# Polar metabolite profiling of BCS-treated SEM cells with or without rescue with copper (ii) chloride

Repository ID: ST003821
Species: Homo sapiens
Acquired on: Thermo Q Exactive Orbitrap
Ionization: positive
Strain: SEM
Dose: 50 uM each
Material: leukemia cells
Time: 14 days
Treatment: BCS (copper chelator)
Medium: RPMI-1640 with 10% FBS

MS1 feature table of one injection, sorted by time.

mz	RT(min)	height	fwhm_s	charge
227.183	6.04	1.4e5	57	-
80.049	6.04	1.2e5	62	-
172.170	6.04	1.0e5	71	-
180.146	6.04	9.3e4	16	-
350.156	6.04	8.8e4	48	-
293.174	6.04	7.9e4	31	-
346.148	6.06	6.9e5	22	1
353.166	6.06	4.5e5	23	-
162.076	6.06	4.1e5	34	-
263.076	6.06	2.5e5	31	-
138.122	6.06	2.2e5	20	-
760.577	6.06	2.0e5	32	1
90.547	6.06	1.9e5	37	-
212.091	6.06	1.9e5	16	-
133.099	6.06	1.7e5	20	-
788.610	6.06	1.5e5	41	1
173.128	6.06	1.3e5	15	-
363.026	6.06	1.3e5	35	-
168.138	6.06	1.1e5	56	-
115.075	6.06	1.1e5	103	-
107.070	6.06	9.9e4	21	-
212.085	6.06	9.4e4	32	-
365.206	6.06	8.8e4	68	-
137.112	6.06	8.1e4	12	-
208.170	6.06	8.0e4	51	-
758.213	6.06	7.9e4	13	-
226.071	6.06	7.6e4	19	-
293.195	6.06	7.4e4	23	-
235.154	6.06	6.7e4	29	-
243.050	6.09	7.3e5	68	-
155.034	6.09	4.6e5	38	-
381.160	6.09	1.7e5	19	-
133.072	6.09	1.3e5	13	-
172.097	6.09	1.2e5	146	-
168.090	6.09	1.1e5	19	-
394.169	6.09	9.3e4	16	-
198.149	6.09	9.1e4	59	-
198.185	6.09	9.0e4	90	-
271.095	6.09	8.5e4	57	-
159.113	6.09	7.6e4	12	-
160.060	6.09	7.5e4	26	-
235.169	6.09	7.2e4	43	-
90.659	6.09	7.1e4	19	-
412.388	6.09	6.3e4	9	-
244.190	6.11	4.8e5	194	-
486.026	6.11	3.0e5	21	-
132.108	6.11	2.4e5	7	-
132.095	6.11	1.5e5	20	-
418.948	6.11	1.4e5	16	-
193.134	6.11	1.4e5	46	-
249.185	6.11	1.2e5	145	-
74.087	6.11	1.0e5	16	-
234.149	6.11	9.6e4	57	-
681.477	6.11	9.6e4	63	-
185.117	6.11	9.5e4	66	-
113.023	6.11	8.9e4	41	-
94.065	6.11	8.1e4	54	-
146.081	6.11	7.5e4	19	-
102.091	6.11	6.3e4	28	-
185.128	6.13	3.4e5	85	-
203.175	6.13	2.0e5	130	-
121.069	6.13	1.8e5	37	-
502.243	6.13	1.5e5	51	-
73.065	6.13	9.5e4	122	-
240.142	6.13	9.3e4	63	-
413.021	6.13	9.2e4	72	-
124.022	6.13	7.3e4	9	-
419.112	6.13	7.0e4	18	-
336.325	6.13	6.8e4	38	-
72.044	6.16	2.6e5	28	-
830.903	6.16	1.8e5	38	-
229.199	6.16	1.6e5	195	-
404.981	6.16	1.6e5	46	-
212.091	6.16	1.1e5	7	-
301.089	6.16	1.0e5	29	-
227.103	6.16	9.6e4	51	-
216.196	6.16	9.5e4	41	-
186.149	6.16	9.4e4	52	-
396.197	6.16	9.2e4	69	-
388.341	6.16	9.0e4	55	-
198.076	6.16	7.6e4	45	-
522.251	6.16	7.6e4	57	-
169.122	6.16	7.0e4	69	-
134.118	6.18	2.8e5	23	-
139.125	6.18	1.9e5	10	-
421.959	6.18	1.3e5	29	-
188.128	6.18	9.5e4	69	-
195.088	6.18	8.3e4	74	-
123.117	6.18	7.7e4	60	-
112.039	6.18	7.5e4	23	-
250.988	6.18	7.2e4	46	-
516.037	6.21	3.1e5	23	1
138.076	6.21	1.2e5	28	-
245.194	6.21	7.5e4	59	-
537.166	6.21	7.0e4	13	-
321.015	6.21	6.2e4	10	-
161.092	6.23	6.4e4	16	-
732.999	6.26	2.2e5	44	-
304.102	6.26	1.1e5	23	-
332.097	6.26	6.6e4	15	-
295.210	6.26	6.5e4	56	-
202.144	6.26	6.0e4	15	-
130.159	6.28	3.6e5	29	-
119.082	6.28	2.9e5	28	-
496.938	6.28	1.7e5	55	-
191.103	6.28	6.9e4	10	-
201.087	6.31	7.0e5	19	1
631.048	6.31	1.9e5	46	-
313.175	6.31	1.1e5	80	-
252.997	6.31	9.6e4	82	-
831.905	6.31	6.6e4	13	-
316.176	6.31	6.2e4	19	-
260.113	6.33	2.5e5	29	-
185.165	6.33	2.0e5	21	-
143.082	6.33	1.9e5	37	-
852.881	6.33	1.7e5	28	-
192.138	6.33	1.1e5	57	-
276.195	6.33	9.7e4	66	-
646.020	6.33	8.9e4	34	-
385.008	6.33	7.3e4	38	-
186.113	6.33	7.3e4	10	-
226.159	6.33	7.2e4	12	-
200.128	6.33	6.9e4	37	-
147.077	6.33	6.8e4	9	-
837.909	6.35	1.7e5	40	1
142.123	6.35	9.7e4	66	-
334.112	6.35	9.3e4	15	-
217.107	6.35	8.0e4	72	-
151.058	6.35	7.4e4	9	-
370.118	6.38	1.4e5	18	-
445.382	6.38	1.3e5	63	-
513.085	6.38	7.9e4	35	-
228.123	6.38	7.7e4	52	-
136.062	6.38	7.1e4	55	-
75.055	6.38	6.9e4	22	-
329.153	6.38	6.1e4	18	-
155.075	6.40	2.7e5	18	-
138.054	6.40	1.8e5	18	-
393.290	6.40	1.5e5	177	-
215.139	6.40	1.0e5	47	-
398.113	6.40	1.0e5	18	-
270.115	6.40	9.6e4	46	-
111.059	6.40	8.4e4	16	-
150.065	6.40	8.3e4	13	-
253.180	6.40	6.8e4	37	-
420.034	6.40	6.6e4	10	-
421.321	6.40	6.4e4	56	-
104.053	6.43	6.8e5	19	-
630.045	6.43	5.8e5	47	-
157.071	6.43	3.1e5	21	-
107.065	6.43	1.8e5	24	-
170.060	6.43	9.4e4	16	-
758.213	6.43	7.4e4	10	-
81.045	6.43	6.6e4	7	-
279.180	6.43	6.4e4	38	-
412.388	6.43	6.3e4	28	-
137.045	6.45	4.9e5	21	-
836.906	6.45	4.8e5	37	-
132.081	6.45	1.3e5	21	-
157.064	6.45	7.8e4	13	-
143.107	6.45	7.4e4	41	-
287.221	6.45	7.2e4	37	-
125.023	6.45	7.0e4	16	-
146.060	6.48	3.3e5	21	-
144.081	6.48	1.7e5	24	-
308.117	6.48	1.2e5	18	-
171.102	6.48	6.5e4	30	-
126.091	6.48	6.2e4	44	-
172.067	6.48	6.0e4	18	-
156.079	6.50	2.4e5	19	-
118.065	6.50	2.0e5	28	-
518.256	6.50	1.6e5	80	-
157.079	6.50	1.0e5	21	-
386.162	6.50	8.5e4	56	-
170.117	6.53	1.6e5	43	-
145.985	6.53	9.0e4	63	-
103.955	6.53	8.2e4	37	-
174.112	6.53	7.9e4	57	-
230.175	6.53	6.8e4	38	-
461.358	6.55	2.5e5	66	-
123.055	6.55	2.1e5	19	-
438.219	6.55	1.6e5	74	-
457.303	6.55	9.3e4	49	-
632.041	6.55	8.6e4	44	-
115.123	6.55	6.7e4	44	-
721.502	6.58	3.3e5	68	-
450.932	6.58	2.2e5	7	-
159.092	6.58	2.1e5	19	-
440.942	6.58	1.6e5	47	-
191.103	6.58	1.5e5	7	-
330.336	6.58	6.7e4	12	-
518.982	6.58	6.5e4	12	-
146.118	6.60	6.8e4	43	-
197.056	6.60	6.4e4	12	-
217.082	6.62	5.8e5	18	-
444.378	6.62	4.0e5	106	-
449.336	6.62	1.2e5	137	-
441.269	6.62	1.1e5	47	-
302.243	6.62	9.8e4	62	-
435.218	6.62	8.7e4	55	-
